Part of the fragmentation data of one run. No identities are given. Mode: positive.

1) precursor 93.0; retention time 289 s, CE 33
BIG PEAKS [40-100%]:
92.8
SMALL PEAKS [0-10%]:
60.8 62.0

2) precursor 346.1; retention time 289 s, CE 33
BIG PEAKS [40-100%]:
213.1 275.3 293.2 311.0
MID-SIZE PEAKS [10-40%]:
173.0 195.0
SMALL PEAKS [0-10%]:
155.1 235.3 257.2

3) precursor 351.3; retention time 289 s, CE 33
BIG PEAKS [40-100%]:
235.1 281.2 333.4
MID-SIZE PEAKS [10-40%]:
253.3 334.3
SMALL PEAKS [0-10%]:
195.2 236.3 282.3 315.2 316.2

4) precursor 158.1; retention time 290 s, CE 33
BIG PEAKS [40-100%]:
101.9 158.1
SMALL PEAKS [0-10%]:
56.9 90.7 103.0 116.0

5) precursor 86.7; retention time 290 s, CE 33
BIG PEAKS [40-100%]:
86.9
SMALL PEAKS [0-10%]:
68.9

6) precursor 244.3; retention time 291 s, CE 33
BIG PEAKS [40-100%]:
226.2

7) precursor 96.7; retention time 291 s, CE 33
BIG PEAKS [40-100%]:
95.9
MID-SIZE PEAKS [10-40%]:
97.0

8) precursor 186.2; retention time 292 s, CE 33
BIG PEAKS [40-100%]:
56.9 71.0 84.9
MID-SIZE PEAKS [10-40%]:
169.0
SMALL PEAKS [0-10%]:
72.0 98.9 110.1 113.0 126.9 153.1 154.1 167.1 168.0

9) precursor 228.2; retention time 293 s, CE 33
BIG PEAKS [40-100%]:
175.0 193.1 210.2 211.2
SMALL PEAKS [0-10%]:
94.9 96.9 109.1 119.0 129.0 147.1 151.1 159.0 194.2

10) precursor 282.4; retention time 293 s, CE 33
BIG PEAKS [40-100%]:
250.3
MID-SIZE PEAKS [10-40%]:
251.3

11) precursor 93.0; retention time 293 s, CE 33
BIG PEAKS [40-100%]:
93.0
SMALL PEAKS [0-10%]:
60.0 61.0 72.0

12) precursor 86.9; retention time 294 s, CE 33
BIG PEAKS [40-100%]:
86.8
SMALL PEAKS [0-10%]:
58.9

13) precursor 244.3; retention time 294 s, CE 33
BIG PEAKS [40-100%]:
226.3 227.2
MID-SIZE PEAKS [10-40%]:
84.9 214.9 225.3
SMALL PEAKS [0-10%]:
107.9 175.0 177.0 185.2 187.1 197.2 198.1 200.9 202.0 207.3 209.1 211.0 212.1 213.1 217.3 233.0

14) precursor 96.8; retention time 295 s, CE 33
BIG PEAKS [40-100%]:
95.9 97.0

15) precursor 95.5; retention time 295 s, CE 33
BIG PEAKS [40-100%]:
95.0 95.9

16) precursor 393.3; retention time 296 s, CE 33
BIG PEAKS [40-100%]:
361.3
MID-SIZE PEAKS [10-40%]:
362.3

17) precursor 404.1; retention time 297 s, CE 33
BIG PEAKS [40-100%]:
387.1

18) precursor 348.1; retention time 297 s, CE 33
BIG PEAKS [40-100%]:
213.0
MID-SIZE PEAKS [10-40%]:
195.2 295.3 312.9
SMALL PEAKS [0-10%]:
173.0

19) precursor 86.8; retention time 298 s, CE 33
BIG PEAKS [40-100%]:
86.8
SMALL PEAKS [0-10%]:
58.9 68.9

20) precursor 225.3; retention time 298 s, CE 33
BIG PEAKS [40-100%]:
100.0
MID-SIZE PEAKS [10-40%]:
207.2
SMALL PEAKS [0-10%]:
82.9 101.0 143.0 165.0 178.0 179.1 193.0 197.0 208.1 209.1

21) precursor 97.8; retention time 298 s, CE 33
BIG PEAKS [40-100%]:
97.9
SMALL PEAKS [0-10%]:
54.8 68.8 69.9 95.0

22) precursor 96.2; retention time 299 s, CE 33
BIG PEAKS [40-100%]:
95.8
MID-SIZE PEAKS [10-40%]:
95.0

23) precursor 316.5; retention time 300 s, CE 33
BIG PEAKS [40-100%]:
105.9 298.4
MID-SIZE PEAKS [10-40%]:
280.3 299.4
SMALL PEAKS [0-10%]:
107.1 256.2 261.2 272.4 281.3

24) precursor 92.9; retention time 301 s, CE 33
BIG PEAKS [40-100%]:
92.9
SMALL PEAKS [0-10%]:
61.0

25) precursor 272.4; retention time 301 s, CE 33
BIG PEAKS [40-100%]:
254.3 255.3
MID-SIZE PEAKS [10-40%]:
201.2 239.2 244.2 253.2
SMALL PEAKS [0-10%]:
85.0 110.1 127.0 133.9 135.0 180.3 188.9 204.9 208.1 210.1 215.2 217.0 225.2 226.2 227.2 229.1 235.1 240.2 241.3 243.3 245.0 258.1

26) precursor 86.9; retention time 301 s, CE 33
BIG PEAKS [40-100%]:
86.8
SMALL PEAKS [0-10%]:
56.9 58.9 68.9 70.1

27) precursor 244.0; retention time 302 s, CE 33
BIG PEAKS [40-100%]:
227.0
SMALL PEAKS [0-10%]:
225.1

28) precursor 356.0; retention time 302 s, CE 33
BIG PEAKS [40-100%]:
197.0 255.2 337.4 338.2
MID-SIZE PEAKS [10-40%]:
195.0 198.0 199.1 256.0 299.2 303.3 309.1 311.3 321.4 325.3 336.6 339.2
SMALL PEAKS [0-10%]:
161.1 218.9 241.2 267.3 281.1 285.1 302.6 310.2 319.5 323.2 324.3 327.3

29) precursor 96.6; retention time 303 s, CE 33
BIG PEAKS [40-100%]:
97.0
SMALL PEAKS [0-10%]:
95.0

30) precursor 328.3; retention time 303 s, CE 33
BIG PEAKS [40-100%]:
293.1
MID-SIZE PEAKS [10-40%]:
275.3
SMALL PEAKS [0-10%]:
310.4

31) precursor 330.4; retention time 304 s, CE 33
BIG PEAKS [40-100%]:
312.4
MID-SIZE PEAKS [10-40%]:
276.2 293.6 294.3 313.5
SMALL PEAKS [0-10%]:
102.0 106.0 277.3 286.4 295.2

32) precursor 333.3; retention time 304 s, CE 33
BIG PEAKS [40-100%]:
263.2 315.2
MID-SIZE PEAKS [10-40%]:
264.2 277.1 314.5 316.3
SMALL PEAKS [0-10%]:
163.1 185.2 193.1 195.1 259.2 265.1 274.4 283.0 284.4 287.0 289.0 297.0 298.0 299.3 300.3 301.1

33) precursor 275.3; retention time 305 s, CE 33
BIG PEAKS [40-100%]:
257.2
MID-SIZE PEAKS [10-40%]:
119.0 133.1 173.2 213.1 239.1
SMALL PEAKS [0-10%]:
109.0 121.1 123.0 135.0 137.0 145.1 147.2 151.1 157.0 159.1 161.0 171.2 175.2 183.0 187.2 191.2 197.2 199.2 201.1 215.2 217.1 219.1

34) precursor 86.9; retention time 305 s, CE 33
BIG PEAKS [40-100%]:
85.9 86.8

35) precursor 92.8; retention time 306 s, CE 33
BIG PEAKS [40-100%]:
92.9
SMALL PEAKS [0-10%]:
61.0 73.9 75.0

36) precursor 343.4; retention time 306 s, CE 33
BIG PEAKS [40-100%]:
325.2
MID-SIZE PEAKS [10-40%]:
189.0 283.4 326.3
SMALL PEAKS [0-10%]:
220.2 245.3 246.2 259.1 284.3 297.1 298.3 299.3 307.4 310.5 311.4 313.5

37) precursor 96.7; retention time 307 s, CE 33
BIG PEAKS [40-100%]:
95.9 96.9
SMALL PEAKS [0-10%]:
95.3

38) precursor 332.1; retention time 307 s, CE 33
BIG PEAKS [40-100%]:
315.0
MID-SIZE PEAKS [10-40%]:
149.0

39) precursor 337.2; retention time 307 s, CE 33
BIG PEAKS [40-100%]:
305.1 319.2
MID-SIZE PEAKS [10-40%]:
159.0 163.0 172.0 173.0 187.0 201.2 223.2 245.4 267.9 269.2 270.4 275.1 277.3 281.3 287.1 291.2 301.2 302.2 320.4 322.6
SMALL PEAKS [0-10%]:
145.2 215.3 221.1 236.8 288.4 292.3

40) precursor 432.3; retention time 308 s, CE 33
BIG PEAKS [40-100%]:
415.3

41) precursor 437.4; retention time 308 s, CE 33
BIG PEAKS [40-100%]:
303.3
MID-SIZE PEAKS [10-40%]:
304.3 419.1
SMALL PEAKS [0-10%]:
209.1 243.3 259.1 377.2 407.5 408.5 420.2

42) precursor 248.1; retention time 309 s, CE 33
BIG PEAKS [40-100%]:
231.2
MID-SIZE PEAKS [10-40%]:
230.5
SMALL PEAKS [0-10%]:
229.2

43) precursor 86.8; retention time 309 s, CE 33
BIG PEAKS [40-100%]:
86.8
SMALL PEAKS [0-10%]:
69.0

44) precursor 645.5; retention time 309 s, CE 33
BIG PEAKS [40-100%]:
483.4
MID-SIZE PEAKS [10-40%]:
484.4
SMALL PEAKS [0-10%]:
381.2 395.5

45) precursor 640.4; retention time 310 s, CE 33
BIG PEAKS [40-100%]:
443.0
MID-SIZE PEAKS [10-40%]:
340.9
SMALL PEAKS [0-10%]:
239.0 253.1 355.0 478.2

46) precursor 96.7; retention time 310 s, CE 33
BIG PEAKS [40-100%]:
96.9
SMALL PEAKS [0-10%]:
69.0

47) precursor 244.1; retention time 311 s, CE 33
BIG PEAKS [40-100%]:
191.1
MID-SIZE PEAKS [10-40%]:
153.0 207.9 225.4 226.1
SMALL PEAKS [0-10%]:
151.0 209.2 227.1

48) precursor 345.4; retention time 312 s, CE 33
BIG PEAKS [40-100%]:
327.3
MID-SIZE PEAKS [10-40%]:
326.4 328.3
SMALL PEAKS [0-10%]:
209.1 210.9 219.2 226.6 228.7 247.2 253.4 256.4 263.2 271.2 283.4 291.1 298.2 299.2 301.4 302.5 303.4 308.5 309.3 310.2 312.0 312.9 313.7

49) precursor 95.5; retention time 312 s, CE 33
BIG PEAKS [40-100%]:
94.9 95.8

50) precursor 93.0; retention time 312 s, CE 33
BIG PEAKS [40-100%]:
92.9
SMALL PEAKS [0-10%]:
60.9 74.9

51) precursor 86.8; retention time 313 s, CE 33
BIG PEAKS [40-100%]:
86.8
SMALL PEAKS [0-10%]:
69.0

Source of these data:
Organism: Nicotiana tabacum
Run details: strain: White Burley; material: leaf; method: LC-MS positive ion mode, Thermo LTQ
Data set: M-CMV infected Nicotiana tabacum
